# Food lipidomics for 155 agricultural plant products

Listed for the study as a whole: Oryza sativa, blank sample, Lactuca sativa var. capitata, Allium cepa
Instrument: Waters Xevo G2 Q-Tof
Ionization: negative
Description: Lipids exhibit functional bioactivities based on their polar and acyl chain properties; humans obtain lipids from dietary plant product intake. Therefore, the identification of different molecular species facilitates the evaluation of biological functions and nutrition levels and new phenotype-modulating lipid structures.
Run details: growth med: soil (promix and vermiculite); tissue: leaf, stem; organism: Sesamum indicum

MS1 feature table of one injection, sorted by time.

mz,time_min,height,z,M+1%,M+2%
669.445,7.94,3.5e2,-,-,-
694.453,7.94,1.2e2,-,-,-
127.052,7.94,1.6e2,-,-,-
320.721,7.95,2.7e2,-,-,-
695.471,7.95,2.2e2,-,-,-
672.462,7.95,2.0e2,-,-,-
182.836,7.95,1.9e2,-,-,-
110.040,7.95,1.2e2,-,-,-
124.052,7.95,2.7e2,-,-,-
937.540,7.95,1.9e2,-,-,-
113.000,7.96,1.7e2,-,-,-
146.970,7.96,1.8e2,-,-,-
148.053,7.96,1.3e2,-,-,-
670.445,7.97,1.5e2,-,-,-
243.902,7.97,2.5e2,-,-,-
144.880,7.98,4.4e2,-,-,-
938.529,7.98,3.0e2,-,-,-
157.932,7.98,2.8e2,-,-,-
261.889,7.98,2.8e2,-,-,-
255.820,7.98,1.5e2,-,-,-
195.811,7.99,6.6e2,-,-,-
219.845,7.99,5.8e2,-,-,-
123.054,7.99,3.5e2,-,-,-
142.884,7.99,2.6e2,-,-,-
1018.835,7.99,1.3e2,-,-,-
300.205,7.99,1.6e2,-,-,-
322.718,8.00,3.9e2,-,-,-
263.889,8.00,2.3e2,-,-,-
159.974,8.00,1.5e2,-,-,-
160.842,8.00,1.3e2,-,-,-
134.037,8.01,2.5e2,-,-,-
191.021,8.01,2.3e2,-,-,-
199.802,8.01,2.7e2,-,-,-
162.838,8.02,1.7e2,-,-,-
672.470,8.02,2.0e2,-,-,-
748.604,8.02,2.0e2,-,-,-
697.482,8.02,2.0e2,-,-,-
971.792,8.03,4.1e2,-,-,-
106.038,8.03,1.8e2,-,-,-
344.181,8.03,4.0e2,-,-,-
952.496,8.03,1.5e2,-,-,-
134.895,8.04,1.9e2,-,-,-
113.000,8.04,1.2e2,-,-,-
101.934,8.05,2.1e2,-,-,-
324.714,8.05,1.8e2,-,-,-
951.509,8.05,1.2e2,-,-,-
255.818,8.05,4.5e2,-,-,-
261.898,8.05,1.3e2,-,-,-
219.848,8.06,4.5e2,-,-,-
573.529,8.06,2.3e2,-,-,-
191.018,8.07,3.7e2,-,-,-
161.890,8.07,1.4e2,-,-,-
106.041,8.07,2.7e2,-,-,-
221.844,8.07,2.6e2,-,-,-
255.823,8.07,1.7e2,-,-,-
318.722,8.07,1.3e2,-,-,-
669.441,8.08,2.3e2,-,-,-
144.886,8.08,1.6e2,-,-,-
148.051,8.08,1.6e2,-,-,-
985.793,8.08,1.7e2,-,-,-
320.720,8.09,2.7e2,-,-,-
136.054,8.09,2.1e2,-,-,-
693.454,8.09,1.6e2,-,-,-
142.884,8.10,3.5e2,-,-,-
672.471,8.10,1.9e2,-,-,-
695.463,8.10,5.2e2,-,-,-
102.932,8.10,1.5e2,-,-,-
150.066,8.12,2.5e2,-,-,-
300.198,8.12,2.1e2,-,-,-
671.466,8.13,4.7e2,-,-,-
144.881,8.13,3.8e2,-,-,-
148.052,8.13,1.2e2,-,-,-
320.722,8.14,3.1e2,-,-,-
130.038,8.14,1.8e2,-,-,-
146.966,8.14,2.6e2,-,-,-
111.006,8.14,1.2e2,-,-,-
127.050,8.15,1.3e2,-,-,-
221.837,8.15,2.6e2,-,-,-
1049.858,8.15,2.3e2,-,-,-
219.845,8.16,4.5e2,-,-,-
669.463,8.16,3.3e2,-,-,-
693.456,8.16,2.7e2,-,-,-
182.836,8.16,1.8e2,-,-,-
1039.824,8.16,1.4e2,-,-,-
320.715,8.16,2.4e2,-,-,-
134.037,8.16,2.1e2,-,-,-
135.051,8.17,1.6e2,-,-,-
975.786,8.17,1.2e2,-,-,-
573.532,8.17,1.6e2,-,-,-
669.456,8.19,3.9e2,-,-,-
195.813,8.19,3.7e2,-,-,-
985.816,8.19,3.4e2,-,-,-
1005.837,8.19,1.3e2,-,-,-
148.047,8.19,1.2e2,-,-,-
106.039,8.19,2.5e2,-,-,-
138.023,8.19,1.8e2,-,-,-
142.883,8.19,5.4e2,-,-,-
1003.847,8.19,4.2e2,-,-,-
697.488,8.19,3.3e2,-,-,-
986.797,8.19,2.8e2,-,-,-
231.933,8.19,1.4e2,-,-,-
144.883,8.20,4.3e2,-,-,-
937.541,8.20,1.3e2,-,-,-
200.863,8.21,3.1e2,-,-,-
146.966,8.21,2.8e2,-,-,-
158.893,8.21,2.3e2,-,-,-
197.809,8.22,6.2e2,-,-,-
101.934,8.22,2.1e2,-,-,-
985.817,8.22,4.2e2,-,-,-
199.804,8.22,3.2e2,-,-,-
185.915,8.22,2.0e2,-,-,-
201.955,8.22,1.2e2,-,-,-
986.798,8.24,2.5e2,-,-,-
162.836,8.24,1.3e2,-,-,-
160.979,8.24,1.2e2,-,-,-
286.753,8.24,2.4e2,-,-,-
255.824,8.24,1.9e2,-,-,-
693.450,8.25,3.0e2,-,-,-
672.469,8.25,2.9e2,-,-,-
142.886,8.25,1.4e2,-,-,-
952.508,8.26,1.6e2,-,-,-
139.006,8.26,1.2e2,-,-,-
109.043,8.26,4.6e2,-,-,-
101.934,8.27,2.5e2,-,-,-
146.969,8.27,2.1e2,-,-,-
144.921,8.27,1.4e2,-,-,-
803.556,8.27,1.2e2,-,-,-
299.199,8.28,5.4e2,-,-,-
695.472,8.28,3.0e2,-,-,-
122.034,8.28,1.8e2,-,-,-
200.860,8.28,1.6e2,-,-,-
223.838,8.28,1.6e2,-,-,-
159.977,8.28,3.5e2,-,-,-
136.051,8.28,1.8e2,-,-,-
148.052,8.28,1.5e2,-,-,-
120.058,8.28,1.2e2,-,-,-
191.020,8.29,2.0e2,-,-,-
123.056,8.29,2.7e2,-,-,-
199.805,8.29,2.4e2,-,-,-
127.052,8.29,1.8e2,-,-,-
299.203,8.29,6.9e2,-,-,-
144.883,8.29,5.7e2,-,-,-
257.822,8.29,3.5e2,-,-,-
106.040,8.29,1.8e2,-,-,-
169.879,8.29,1.5e2,-,-,-
201.958,8.31,1.5e2,-,-,-
937.549,8.31,2.5e2,-,-,-
200.856,8.31,2.0e2,-,-,-
696.466,8.32,1.4e2,-,-,-
142.888,8.32,1.8e2,-,-,-
286.752,8.32,1.2e2,-,-,-
130.042,8.32,1.2e2,-,-,-
142.881,8.32,2.9e2,-,-,-
187.941,8.32,1.8e2,-,-,-
322.716,8.33,2.8e2,-,-,-
938.546,8.33,1.8e2,-,-,-
109.036,8.33,3.5e2,-,-,-
1354.947,8.33,3.3e2,-,-,-
121.040,8.33,3.2e2,-,-,-
124.051,8.33,3.1e2,-,-,-
669.463,8.34,5.5e2,-,-,-
672.467,8.34,1.6e2,-,-,-
101.930,8.34,1.3e2,-,-,-
937.560,8.34,1.2e2,-,-,-
195.813,8.35,4.4e2,-,-,-
102.932,8.35,2.2e2,-,-,-
142.879,8.35,1.6e2,-,-,-
671.467,8.36,3.5e2,-,-,-
101.934,8.36,2.6e2,-,-,-
123.055,8.36,2.2e2,-,-,-
148.053,8.36,2.0e2,-,-,-
144.879,8.37,6.3e2,-,-,-
119.024,8.37,1.9e2,-,-,-
185.912,8.37,1.2e2,-,-,-
137.035,8.37,2.6e2,-,-,-
221.839,8.37,1.9e2,-,-,-
828.581,8.37,1.2e2,-,-,-
697.488,8.38,2.0e2,-,-,-
124.054,8.38,1.4e2,-,-,-
130.040,8.39,2.7e2,-,-,-
999.848,8.39,1.6e2,-,-,-
671.470,8.39,5.9e2,-,-,-
255.824,8.39,1.7e2,-,-,-
670.455,8.39,3.9e2,-,-,-
485.288,8.39,2.4e2,-,-,-
144.919,8.39,1.3e2,-,-,-
954.520,8.39,1.2e2,-,-,-
144.881,8.40,3.6e2,-,-,-
134.896,8.40,2.0e2,-,-,-
182.838,8.40,1.9e2,-,-,-
695.467,8.40,3.0e2,-,-,-
937.527,8.40,2.4e2,-,-,-
999.794,8.40,2.3e2,-,-,-
300.206,8.40,1.7e2,-,-,-
999.822,8.41,2.0e2,-,-,-
115.920,8.41,1.5e2,-,-,-
300.198,8.41,1.5e2,-,-,-
299.200,8.42,6.6e2,-,-,-
142.882,8.42,3.3e2,-,-,-
320.722,8.42,2.8e2,-,-,-
